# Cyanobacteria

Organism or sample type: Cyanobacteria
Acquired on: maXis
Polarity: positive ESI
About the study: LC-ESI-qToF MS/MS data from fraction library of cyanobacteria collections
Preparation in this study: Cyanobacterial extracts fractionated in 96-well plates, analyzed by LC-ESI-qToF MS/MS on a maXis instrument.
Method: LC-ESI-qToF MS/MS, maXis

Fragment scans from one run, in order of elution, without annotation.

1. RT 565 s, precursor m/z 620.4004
207.1305 96
226.9524 92
247.0609 87
250.2541 111
277.2501 98
280.2617 124
400.2394 101
476.7357 89
496.7668 99
540.4042 91
602.5889 232
603.5816 178
606.5790 133
617.5882 92
617.9493 99
618.4343 133
618.5873 133
620.4081 999

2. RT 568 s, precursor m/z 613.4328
226.9534 507
231.0189 378
236.2360 478
317.2056 428
319.2263 564
335.1203 742
366.1725 421
425.2502 464
447.1804 407
477.2243 614
561.2986 407
575.5482 471
592.5677 671
593.5750 500
594.5729 485
609.4152 714
610.4031 614
611.4174 999

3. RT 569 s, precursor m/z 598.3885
95.9072 759
181.0071 569
208.1976 645
214.8989 670
236.2360 582
277.1740 582
277.9765 594
287.2140 632
365.1409 594
420.1963 607
477.3880 645
521.3467 582
562.8926 582
585.2575 683
587.9135 620
588.4011 620
595.3868 999
596.5916 810

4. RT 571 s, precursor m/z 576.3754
187.1153 412
233.1184 380
255.1379 387
365.6775 374
405.3447 335
421.1598 432
425.1476 342
457.7429 361
474.3576 419
489.2413 380
553.2529 354
559.2802 574
565.3868 342
569.3194 342
573.3955 535
573.9056 999
574.2849 522
574.4078 625

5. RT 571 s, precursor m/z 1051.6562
95.0476 80
179.0714 84
218.0940 74
219.1151 72
321.1355 66
329.1492 68
376.1185 69
563.3609 95
591.3209 66
635.4100 118
636.4094 89
766.7999 77
799.4310 66
852.7911 69
1003.0370 68
1037.5696 75
1049.6559 133
1051.6703 999

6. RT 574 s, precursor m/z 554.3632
71.0925 70
195.1243 77
265.1627 74
335.3380 86
345.3100 83
359.7639 88
413.2201 76
494.3697 99
498.7472 73
524.7056 73
543.3740 73
543.4668 79
551.6416 160
551.8693 89
552.3919 159
552.5892 71
552.6262 86
554.3688 999

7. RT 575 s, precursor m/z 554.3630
157.0806 34
167.1064 32
226.9525 39
228.2499 37
240.2386 33
281.2177 33
420.8775 43
483.7358 31
536.3125 37
543.3739 68
543.8866 71
550.8504 35
551.3617 50
551.6251 67
551.8935 105
552.4056 67
552.8375 41
554.3712 999

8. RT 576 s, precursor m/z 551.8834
102.0668 677
163.1142 583
207.0789 562
257.0168 552
287.1733 593
321.1779 489
345.2470 489
395.2419 458
400.1796 468
405.1639 541
417.2243 573
429.9332 552
483.2353 635
510.9824 479
543.3641 999
543.8961 719
544.3904 666
548.8763 583

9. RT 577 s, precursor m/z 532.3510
119.0906 58
158.9674 61
166.0889 64
167.1088 59
222.1897 59
225.1213 55
226.9545 99
233.1378 57
260.1145 54
331.1775 59
349.6988 56
371.0093 62
373.1016 61
396.2275 61
521.3613 82
522.2915 61
530.3883 99
532.3567 999

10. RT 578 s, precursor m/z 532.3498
132.0739 350
145.0665 350
158.9669 350
226.9501 999
233.1348 365
326.1009 357
336.2567 401
392.3505 372
394.9686 365
395.2416 394
490.4429 408
505.1767 350
521.3627 700
522.3643 379
529.3598 416
529.4106 525
529.8828 766
530.3681 423

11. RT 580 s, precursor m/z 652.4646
151.1485 82
185.1330 79
226.9499 79
316.6711 91
364.7568 87
443.3581 91
487.1346 86
517.7852 80
542.1825 87
621.3856 93
648.5880 183
649.0436 87
649.2566 79
649.4360 162
650.1080 108
650.3965 86
650.5886 157
652.4726 999

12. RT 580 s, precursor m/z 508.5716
144.0759 640
177.1137 512
191.1057 551
237.0963 640
244.1166 512
246.0671 487
261.0016 487
288.9232 563
336.2608 640
360.0170 640
373.2295 640
410.3768 602
422.8399 563
428.3419 500
468.9887 551
499.1696 999
502.3185 538
506.5758 884

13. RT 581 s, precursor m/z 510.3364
106.9394 77
111.1144 70
115.0573 86
247.0297 74
276.1510 74
327.2129 71
336.2535 114
336.9071 70
371.8920 73
373.7088 80
443.3520 91
455.2380 77
478.5018 73
499.8603 146
507.2787 70
507.8699 123
508.3676 86
508.5793 999

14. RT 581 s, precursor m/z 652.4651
242.0376 581
277.1541 650
279.2921 604
334.2638 546
348.2938 534
396.2637 558
516.1833 546
561.2415 546
608.4844 476
620.4056 918
629.7537 674
634.4681 999
635.4655 836
635.5709 755
648.4303 534
649.3885 999
649.5070 500
649.5803 511

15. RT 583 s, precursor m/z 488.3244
99.0451 76
133.0823 68
148.9589 69
169.1139 82
226.9496 71
232.1270 68
251.1064 87
287.1191 82
292.7141 111
389.0459 85
445.8167 84
446.4503 92
457.2950 68
470.8304 74
477.8449 71
485.3375 129
486.3595 69
488.3314 999

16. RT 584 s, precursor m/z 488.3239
145.0185 714
155.0936 750
181.1999 874
232.1299 857
243.1407 678
285.8456 732
336.2529 963
336.9174 750
357.1331 767
421.3262 803
424.9085 696
453.8071 803
477.3304 857
477.8480 785
481.2838 803
485.8036 946
485.8518 999
486.5124 750

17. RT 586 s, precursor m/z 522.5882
121.0994 27
159.1151 28
206.1091 34
210.0394 33
217.0075 29
236.8939 27
254.9055 29
259.0917 26
268.2928 39
270.2753 26
270.3147 65
356.9041 26
375.6819 31
454.7918 30
487.9736 26
520.1697 27
520.5933 34
522.5951 999

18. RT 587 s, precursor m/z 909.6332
158.9611 70
226.9494 87
231.1183 59
264.8384 70
334.3215 68
341.1430 61
406.0976 65
468.5356 68
498.8889 61
504.2020 67
509.4355 75
542.2003 68
634.8677 61
729.7629 59
746.2809 64
761.1816 76
831.5461 59
909.6451 999

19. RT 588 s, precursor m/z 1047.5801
121.1072 658
122.1024 576
127.1144 588
139.1119 658
159.0799 623
161.9798 623
173.0934 635
195.1353 576
199.1453 999
208.1484 752
227.1475 705
263.1794 588
301.0590 681
305.1880 623
582.5681 658
596.3395 928
719.3054 611
804.3723 576

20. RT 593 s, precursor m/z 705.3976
170.0756 78
226.9477 195
234.1875 84
252.1421 75
335.2284 75
362.9202 102
377.0835 98
402.0928 92
417.0967 81
427.1078 197
430.9221 295
431.9266 78
481.3179 84
567.3318 77
569.3185 91
697.3605 102
703.5137 135
705.4073 999

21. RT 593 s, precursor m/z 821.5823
184.0808 59
244.9037 87
314.1470 64
359.3183 63
368.2657 59
386.1816 76
397.1512 59
417.0439 59
492.3932 59
493.7677 60
597.4046 63
672.7939 62
753.5375 60
780.3109 62
817.4648 66
818.6148 59
819.5223 130
821.5944 999

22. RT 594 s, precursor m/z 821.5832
159.1352 75
175.1537 62
243.9330 57
270.3212 66
323.1928 65
327.1911 59
352.1711 62
489.1483 71
508.6051 72
566.7809 63
621.1869 69
699.5701 66
707.1075 59
777.5616 99
781.5182 69
817.6929 59
818.5639 81
821.5937 999

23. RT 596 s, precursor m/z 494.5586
155.0891 368
219.0445 316
226.9534 999
239.1266 362
242.2782 553
243.2903 309
288.9244 506
290.9331 395
362.9235 447
377.9040 316
396.0739 329
409.2450 322
411.3253 309
424.8850 395
453.7773 316
491.3329 467
491.3789 395
492.5508 480

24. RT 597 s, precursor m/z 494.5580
111.0872 480
147.0705 470
149.0977 609
158.9647 549
226.9520 719
270.3116 480
288.9296 450
346.8729 430
347.2436 480
351.8653 470
365.0004 500
404.1835 490
453.7744 959
460.2715 679
471.8338 470
475.5504 500
491.3643 460
492.5533 999

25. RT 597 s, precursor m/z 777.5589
233.0259 819
272.0914 770
347.1324 704
355.0196 786
379.3214 704
413.2650 786
461.0575 950
495.5613 721
545.2691 786
572.8867 786
642.9332 753
672.4182 999
703.4084 737
704.1054 721
731.5236 966
742.9911 982
775.4649 721
775.8873 901

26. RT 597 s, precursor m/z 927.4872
199.0053 148
226.9560 126
236.1443 153
265.1299 126
494.5762 137
495.2942 156
575.2997 129
591.3375 161
669.2622 223
670.2737 159
671.2600 295
672.2563 167
686.3470 159
712.2302 134
747.4790 137
771.3148 134
925.5011 999
925.6033 172

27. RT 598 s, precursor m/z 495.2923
158.9639 629
174.0226 270
226.9522 999
268.8046 270
270.3094 259
288.9184 434
365.0178 285
394.3013 270
403.2387 270
418.1417 275
441.8876 270
459.2760 254
474.8048 333
488.5580 365
489.8018 359
493.2287 307
493.4125 312
493.5464 307

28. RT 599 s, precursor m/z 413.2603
109.1050 36
128.1149 35
142.0213 40
161.1334 35
173.1259 38
189.0213 43
190.0192 59
227.1714 40
234.2239 37
300.9607 36
301.1372 73
302.1461 80
349.2819 35
409.7877 37
410.4727 125
411.3605 35
411.4721 87
413.2639 999

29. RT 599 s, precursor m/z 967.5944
161.0666 48
215.9823 43
226.9511 43
277.1403 46
301.0815 43
422.2092 48
454.2143 46
490.3413 61
494.5641 363
495.3001 999
495.5717 121
496.3026 234
496.5775 47
497.3059 72
518.4004 47
538.6050 54
560.3685 52
563.1092 45

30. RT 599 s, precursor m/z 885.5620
223.0802 46
301.1344 55
411.4747 59
412.3177 43
413.2627 294
414.2747 137
415.1733 57
415.2806 55
451.3770 50
455.3039 65
494.5581 143
495.2971 999
495.5581 58
496.3011 218
497.3043 42
567.2826 46
821.6022 46
881.5792 44
